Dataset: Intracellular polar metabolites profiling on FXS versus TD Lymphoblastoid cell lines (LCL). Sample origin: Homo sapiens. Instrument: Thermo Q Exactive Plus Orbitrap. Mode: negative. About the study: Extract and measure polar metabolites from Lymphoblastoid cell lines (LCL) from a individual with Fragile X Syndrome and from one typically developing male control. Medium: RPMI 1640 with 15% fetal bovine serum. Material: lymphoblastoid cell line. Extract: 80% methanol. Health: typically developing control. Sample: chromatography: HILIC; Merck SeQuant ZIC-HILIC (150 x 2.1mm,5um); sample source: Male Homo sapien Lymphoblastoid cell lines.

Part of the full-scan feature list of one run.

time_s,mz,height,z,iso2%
173,83.013,5.2e4,-,-
175,209.045,3.8e5,-,-
176,183.138,4.4e4,-,-
178,125.071,4.1e4,-,-
178,126.001,4.0e4,-,-
179,192.990,1.6e5,-,-
179,132.029,8.5e4,-,-
179,139.014,4.0e4,-,-
181,112.003,4.2e4,-,-
182,93.008,3.8e5,-,-
182,138.066,3.3e5,-,-
182,94.003,3.2e5,-,-
182,76.003,2.1e5,-,-
182,120.019,1.6e5,-,-
182,117.020,1.4e5,-,-
182,115.014,1.4e5,-,-
182,98.035,1.1e5,-,-
182,102.063,1.0e5,-,-
182,204.089,9.5e4,-,-
182,205.073,8.9e4,-,-
182,217.072,8.3e4,-,-
182,169.051,7.8e4,-,-
182,168.041,7.5e4,-,-
182,176.057,7.2e4,-,-
182,193.073,6.8e4,-,-
182,127.014,6.5e4,-,-
182,218.068,6.3e4,-,-
182,155.045,6.2e4,-,-
182,73.016,6.0e4,-,-
182,180.041,5.9e4,-,-
182,155.035,5.8e4,-,-
182,224.094,5.8e4,-,-
182,201.089,5.8e4,-,-
182,94.040,5.6e4,-,-
182,218.104,5.4e4,-,-
182,187.081,5.3e4,-,-
182,121.003,5.3e4,-,-
182,226.110,5.2e4,-,-
182,124.014,5.1e4,-,-
182,167.107,4.9e4,-,-
182,79.029,4.6e4,-,-
182,126.030,4.5e4,-,-
182,187.073,4.4e4,-,-
182,108.032,4.4e4,-,-
182,426.287,4.2e4,-,-
182,207.088,4.0e4,-,-
183,158.081,8.2e4,-,-
183,142.050,5.7e4,-,-
183,144.974,5.3e4,-,-
183,137.096,4.0e4,-,-
185,129.018,5.0e4,-,-
186,136.014,8.2e4,-,-
186,192.049,7.8e4,-,-
186,142.956,5.3e4,-,-
186,133.086,4.8e4,-,-
186,97.065,4.7e4,-,-
186,157.116,4.6e4,-,-
186,127.039,4.1e4,-,-
188,176.020,4.7e4,-,-
189,79.956,6.5e4,-,-
191,137.007,4.6e4,-,-
192,223.798,8.2e4,-,-
192,221.800,4.8e4,-,-
192,120.995,4.2e4,-,-
192,182.963,4.1e4,-,-
194,98.060,2.1e5,-,-
194,126.935,8.5e4,-,-
195,178.034,6.2e4,-,-
195,128.932,5.6e4,-,-
195,172.070,4.5e4,-,-
195,99.925,4.0e4,-,-
195,139.975,4.0e4,-,-
196,211.134,4.2e4,-,-
198,186.113,1.3e5,-,-
198,74.992,4.6e4,-,-
198,156.110,4.3e4,-,-
199,152.985,8.0e4,-,-
199,153.022,4.8e4,-,-
201,107.037,8.5e4,-,-
201,206.046,6.8e4,-,-
201,213.077,5.4e4,-,-
201,123.030,4.8e4,-,-
201,122.071,4.5e4,-,-
201,139.075,4.3e4,-,-
202,185.081,3.3e5,-,-
202,177.041,1.7e5,-,-
202,117.020,1.3e5,-,-
202,199.073,7.8e4,-,-
202,143.035,6.9e4,-,-
202,180.077,5.6e4,-,-
202,108.032,5.5e4,-,-
202,132.039,4.7e4,-,-
202,170.046,4.7e4,-,-
202,108.044,4.4e4,-,-
202,151.039,4.3e4,-,-
204,183.066,4.0e5,1,-
204,99.007,5.8e4,-,-
205,124.990,1.5e5,-,-
207,148.062,7.4e4,-,-
207,165.019,4.4e4,-,-
